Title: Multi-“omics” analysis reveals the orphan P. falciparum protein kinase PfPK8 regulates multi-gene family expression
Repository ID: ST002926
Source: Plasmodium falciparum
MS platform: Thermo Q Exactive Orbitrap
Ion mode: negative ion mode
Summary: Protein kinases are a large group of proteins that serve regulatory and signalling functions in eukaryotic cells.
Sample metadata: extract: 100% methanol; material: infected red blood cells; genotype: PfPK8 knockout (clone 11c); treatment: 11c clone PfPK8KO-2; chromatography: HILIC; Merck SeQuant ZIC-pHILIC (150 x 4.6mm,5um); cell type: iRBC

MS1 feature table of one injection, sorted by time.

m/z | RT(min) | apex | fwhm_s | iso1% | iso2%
215.093 | 9.96 | 4.8e4 | 24 | - | -
212.835 | 9.96 | 4.8e4 | 11 | - | -
247.093 | 9.97 | 4.4e5 | 22 | - | -
607.350 | 9.97 | 5.0e4 | 15 | - | -
152.018 | 9.97 | 5.0e4 | 24 | - | -
112.994 | 9.99 | 1.5e5 | 8 | - | -
112.976 | 9.99 | 9.9e4 | 12 | - | -
1192.488 | 9.99 | 9.1e4 | 8 | - | -
692.432 | 9.99 | 4.6e4 | 26 | - | -
101.024 | 9.99 | 4.5e4 | 11 | - | -
386.237 | 10.02 | 1.2e5 | 7 | - | -
136.040 | 10.02 | 7.9e4 | 20 | - | -
257.239 | 10.02 | 5.2e4 | 22 | - | -
93.973 | 10.04 | 1.7e5 | 15 | - | -
513.146 | 10.04 | 1.6e5 | 29 | - | -
421.220 | 10.04 | 4.7e4 | 6 | - | -
125.900 | 10.05 | 2.9e5 | 54 | - | -
1189.988 | 10.05 | 1.6e5 | 6 | - | -
127.897 | 10.05 | 9.4e4 | 15 | - | -
416.187 | 10.07 | 4.5e5 | 19 | 23 | -
655.286 | 10.07 | 1.5e5 | 8 | - | -
486.196 | 10.07 | 1.3e5 | 17 | - | -
214.832 | 10.08 | 8.6e4 | 22 | - | -
112.978 | 10.11 | 1.6e5 | 11 | - | -
135.020 | 10.11 | 1.4e5 | 11 | - | -
185.106 | 10.11 | 1.4e5 | 9 | - | -
128.026 | 10.11 | 1.4e5 | 8 | - | -
239.062 | 10.11 | 1.4e5 | 9 | - | -
105.936 | 10.11 | 9.4e4 | 9 | - | -
135.044 | 10.11 | 7.1e4 | 9 | - | -
954.388 | 10.11 | 5.5e4 | 15 | - | -
609.318 | 10.13 | 1.7e5 | 34 | - | -
213.161 | 10.13 | 1.6e5 | 11 | - | -
131.091 | 10.13 | 9.9e4 | 16 | - | -
917.601 | 10.15 | 1.7e5 | 25 | - | -
93.973 | 10.15 | 1.6e5 | 8 | - | -
135.945 | 10.15 | 9.1e4 | 10 | - | -
623.334 | 10.16 | 2.0e5 | 38 | - | -
136.029 | 10.16 | 1.4e5 | 8 | - | -
547.734 | 10.16 | 1.3e5 | 16 | - | -
364.819 | 10.16 | 9.3e4 | 11 | 58 | -
187.097 | 10.16 | 5.5e4 | 14 | - | -
179.057 | 10.16 | 4.7e4 | 6 | - | -
213.186 | 10.16 | 4.5e4 | 25 | - | -
165.075 | 10.18 | 3.2e5 | 17 | - | -
171.103 | 10.18 | 1.3e5 | 10 | - | -
259.129 | 10.18 | 1.1e5 | 12 | - | -
487.306 | 10.19 | 1.5e5 | 17 | - | -
370.234 | 10.19 | 1.2e5 | 13 | - | -
419.171 | 10.19 | 1.0e5 | 10 | - | -
515.330 | 10.21 | 1.2e5 | 6 | - | -
126.020 | 10.21 | 1.1e5 | 8 | - | -
1192.484 | 10.21 | 9.7e4 | 6 | - | -
99.045 | 10.24 | 4.7e4 | 14 | - | -
144.030 | 10.25 | 3.5e5 | 19 | - | -
143.083 | 10.25 | 1.8e5 | 6 | - | -
237.181 | 10.25 | 1.1e5 | 13 | - | -
1190.985 | 10.27 | 1.1e5 | 14 | - | -
475.262 | 10.30 | 2.6e5 | 5 | - | -
112.994 | 10.30 | 1.4e5 | 9 | - | -
215.104 | 10.30 | 1.3e5 | 12 | - | -
91.040 | 10.32 | 1.4e5 | 7 | - | -
471.177 | 10.32 | 1.2e5 | 6 | - | -
117.056 | 10.32 | 4.7e4 | 25 | - | -
1190.489 | 10.35 | 3.9e5 | 46 | - | -
237.188 | 10.35 | 1.4e5 | 15 | - | -
112.979 | 10.36 | 1.4e5 | 11 | - | -
193.064 | 10.38 | 7.8e4 | 8 | - | -
233.154 | 10.41 | 1.9e5 | 7 | - | -
1189.987 | 10.42 | 1.9e5 | 9 | - | -
475.099 | 10.44 | 2.1e5 | 5 | - | -
89.024 | 10.45 | 4.5e5 | 63 | - | -
691.432 | 10.45 | 2.8e5 | 8 | - | -
93.973 | 10.48 | 3.0e5 | 25 | - | -
275.047 | 10.48 | 9.0e4 | 8 | - | -
93.970 | 10.51 | 7.8e4 | 11 | - | -
952.391 | 10.53 | 4.0e5 | 65 | 87 | -
136.007 | 10.53 | 2.3e5 | 4 | - | -
118.798 | 10.53 | 7.9e4 | 23 | - | -
441.167 | 10.54 | 2.2e5 | 20 | - | -
1192.486 | 10.56 | 1.1e5 | 14 | - | -
112.978 | 10.56 | 7.4e4 | 7 | - | -
237.038 | 10.59 | 4.2e5 | 5 | - | -
1191.487 | 10.60 | 2.7e5 | 17 | - | -
112.990 | 10.60 | 1.5e5 | 12 | - | -
373.172 | 10.64 | 4.9e4 | 14 | - | -
112.994 | 10.67 | 1.7e5 | 4 | - | -
417.199 | 10.67 | 1.4e5 | 10 | - | -
239.114 | 10.67 | 1.0e5 | 7 | - | -
475.099 | 10.67 | 1.0e5 | 7 | - | -
112.975 | 10.67 | 8.5e4 | 10 | - | -
716.527 | 10.68 | 1.0e5 | 85 | - | -
473.208 | 10.70 | 2.2e5 | 16 | 26 | -
495.250 | 10.71 | 8.1e4 | 9 | - | -
127.897 | 10.71 | 6.7e4 | 91 | - | -
609.317 | 10.73 | 1.5e5 | 11 | 27 | -
973.371 | 10.73 | 8.9e4 | 3 | - | -
954.388 | 10.73 | 4.8e4 | 5 | - | -
735.270 | 10.74 | 3.7e5 | 10 | 35 | 18
607.350 | 10.74 | 6.9e4 | 12 | - | -
